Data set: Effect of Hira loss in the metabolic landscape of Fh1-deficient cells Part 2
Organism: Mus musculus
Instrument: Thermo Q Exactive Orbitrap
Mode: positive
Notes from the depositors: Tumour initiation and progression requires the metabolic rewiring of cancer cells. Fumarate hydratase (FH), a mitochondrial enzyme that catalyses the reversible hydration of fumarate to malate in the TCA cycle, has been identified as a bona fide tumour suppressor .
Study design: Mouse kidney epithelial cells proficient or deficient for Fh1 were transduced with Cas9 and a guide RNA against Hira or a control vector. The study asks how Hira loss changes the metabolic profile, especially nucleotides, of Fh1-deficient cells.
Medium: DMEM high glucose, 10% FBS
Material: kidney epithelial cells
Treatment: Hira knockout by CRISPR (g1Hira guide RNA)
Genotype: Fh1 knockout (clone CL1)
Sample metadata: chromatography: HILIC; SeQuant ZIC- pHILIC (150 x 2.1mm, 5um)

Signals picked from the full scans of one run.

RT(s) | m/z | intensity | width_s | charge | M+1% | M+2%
8 | 406.202 | 4.0e6 | 94 | - | - | -
11 | 212.118 | 1.7e6 | 68 | 1 | 16 | -
22 | 104.071 | 2.4e6 | 29 | - | - | -
37 | 234.077 | 4.1e6 | 68 | - | - | -
37 | 104.071 | 2.8e6 | 19 | - | - | -
58 | 213.098 | 2.7e6 | 70 | - | - | -
60 | 171.113 | 6.2e6 | 66 | - | - | -
60 | 214.091 | 1.8e6 | 70 | - | - | -
62 | 212.095 | 3.9e7 | 70 | - | - | -
62 | 104.071 | 2.7e6 | 20 | - | - | -
67 | 239.139 | 3.2e6 | 71 | - | - | -
67 | 194.085 | 3.0e6 | 70 | 1 | 7 | -
70 | 492.324 | 2.6e6 | 11 | 1 | 34 | -
72 | 680.481 | 1.7e6 | 12 | 1 | 51 | -
72 | 788.542 | 1.6e6 | 9 | 2 | 48 | -
73 | 674.463 | 1.3e7 | 11 | 1 | 43 | 8
73 | 780.554 | 1.1e7 | 14 | 1 | 46 | -
73 | 836.615 | 5.2e6 | 14 | 1 | 49 | -
73 | 84.285 | 4.0e6 | 6 | - | - | -
73 | 750.543 | 3.6e6 | 14 | 1 | 44 | -
73 | 741.479 | 2.8e6 | 11 | 2 | 74 | -
73 | 763.492 | 2.7e6 | 10 | 2 | 67 | -
73 | 766.535 | 2.7e6 | 14 | 1 | 41 | -
73 | 84.283 | 2.4e6 | 14 | - | - | -
73 | 798.594 | 2.4e6 | 14 | 1 | 50 | -
73 | 653.427 | 2.2e6 | 10 | 2 | 78 | -
73 | 752.557 | 1.9e6 | 16 | 1 | 49 | -
73 | 675.439 | 1.9e6 | 11 | 2 | 111 | -
73 | 536.166 | 1.8e6 | 10 | 1 | 47 | -
73 | 618.400 | 1.6e6 | 16 | 1 | 41 | -
73 | 725.531 | 1.6e6 | 15 | - | - | -
74 | 391.284 | 1.6e8 | 14 | 1 | 25 | 4
74 | 784.585 | 3.6e7 | 14 | 1 | 46 | -
74 | 782.569 | 2.3e7 | 15 | 1 | 50 | -
74 | 149.023 | 2.2e7 | 14 | 1 | 8 | -
74 | 808.584 | 2.1e7 | 14 | 1 | 56 | -
74 | 810.600 | 1.7e7 | 14 | 1 | 50 | -
74 | 806.569 | 1.5e7 | 14 | 1 | 46 | -
74 | 794.605 | 1.2e7 | 14 | 1 | 57 | -
74 | 768.589 | 1.2e7 | 15 | 1 | 48 | -
74 | 744.590 | 1.2e7 | 15 | 1 | 47 | -
74 | 792.589 | 1.2e7 | 14 | 1 | 47 | -
74 | 812.615 | 9.3e6 | 15 | 1 | 51 | -
74 | 834.600 | 9.2e6 | 12 | 1 | 47 | -
74 | 746.605 | 8.6e6 | 14 | 1 | 48 | 10
74 | 744.553 | 8.4e6 | 15 | 1 | 53 | -
74 | 770.604 | 7.1e6 | 15 | 1 | 48 | -
74 | 754.538 | 4.7e6 | 15 | 1 | 51 | -
74 | 814.631 | 4.2e6 | 14 | 1 | 49 | 10
74 | 804.554 | 4.2e6 | 12 | 1 | 50 | -
74 | 190.050 | 3.8e6 | 15 | 1 | 15 | -
74 | 772.620 | 3.6e6 | 15 | 1 | 45 | 13
74 | 818.604 | 3.1e6 | 15 | 1 | 65 | -
74 | 790.574 | 3.1e6 | 12 | 1 | 55 | -
74 | 770.568 | 3.0e6 | 14 | 1 | 61 | -
74 | 768.552 | 2.8e6 | 16 | 1 | 52 | -
74 | 719.467 | 2.6e6 | 10 | 2 | 81 | -
74 | 748.527 | 2.6e6 | 15 | 1 | 49 | -
74 | 697.454 | 2.5e6 | 10 | 2 | 82 | -
74 | 778.538 | 2.5e6 | 12 | 1 | 59 | -
74 | 702.508 | 2.4e6 | 14 | - | - | -
74 | 800.616 | 2.1e6 | 12 | 1 | 50 | -
74 | 785.509 | 2.0e6 | 11 | 2 | 73 | -
75 | 758.569 | 1.5e8 | 15 | 1 | 45 | -
75 | 732.554 | 1.2e8 | 14 | 1 | 43 | 12
75 | 760.584 | 9.9e7 | 15 | 1 | 44 | 11
75 | 786.600 | 7.9e7 | 15 | 1 | 51 | 20
75 | 730.538 | 5.5e7 | 14 | 1 | 45 | -
75 | 756.554 | 2.3e7 | 15 | 1 | 50 | -
75 | 704.523 | 2.2e7 | 15 | 1 | 43 | -
75 | 718.574 | 1.3e7 | 16 | 1 | 43 | 13
75 | 706.538 | 1.0e7 | 15 | 1 | 45 | 10
75 | 766.574 | 7.3e6 | 15 | 1 | 54 | -
75 | 832.586 | 6.1e6 | 14 | 1 | 58 | -
75 | 742.574 | 5.9e6 | 14 | 1 | 44 | -
75 | 728.523 | 3.8e6 | 12 | 1 | 47 | -
75 | 820.619 | 3.1e6 | 14 | 1 | 63 | -
75 | 81.394 | 2.9e6 | 14 | - | - | -
75 | 678.507 | 2.8e6 | 15 | 1 | 44 | -
75 | 84.509 | 2.3e6 | 12 | - | - | -
75 | 740.559 | 1.9e6 | 14 | 1 | 50 | -
75 | 87.400 | 1.9e6 | 14 | - | - | -
75 | 740.522 | 1.7e6 | 15 | 1 | 40 | -
75 | 81.393 | 1.7e6 | 14 | - | - | -
75 | 716.523 | 1.7e6 | 16 | 1 | 72 | -
75 | 631.414 | 1.6e6 | 11 | 2 | 90 | -
77 | 746.568 | 1.0e7 | 14 | 1 | 48 | 12
77 | 703.575 | 1.0e7 | 16 | 1 | 41 | -
77 | 772.584 | 9.4e6 | 15 | 1 | 55 | -
77 | 716.559 | 7.1e6 | 14 | 1 | 48 | -
77 | 718.538 | 5.3e6 | 16 | 1 | 50 | -
77 | 724.528 | 3.0e6 | 16 | - | - | -
77 | 458.348 | 2.1e6 | 15 | 1 | 33 | -
77 | 546.400 | 1.9e6 | 12 | 1 | 47 | -
77 | 764.559 | 1.8e6 | 12 | 1 | 56 | -
78 | 701.559 | 3.7e6 | 15 | 1 | 38 | -
78 | 502.374 | 2.1e6 | 14 | 1 | 36 | -
78 | 716.436 | 2.0e6 | 11 | 2 | 63 | -
78 | 690.543 | 1.9e6 | 14 | 1 | 49 | -
79 | 279.159 | 7.5e6 | 17 | 1 | 20 | -
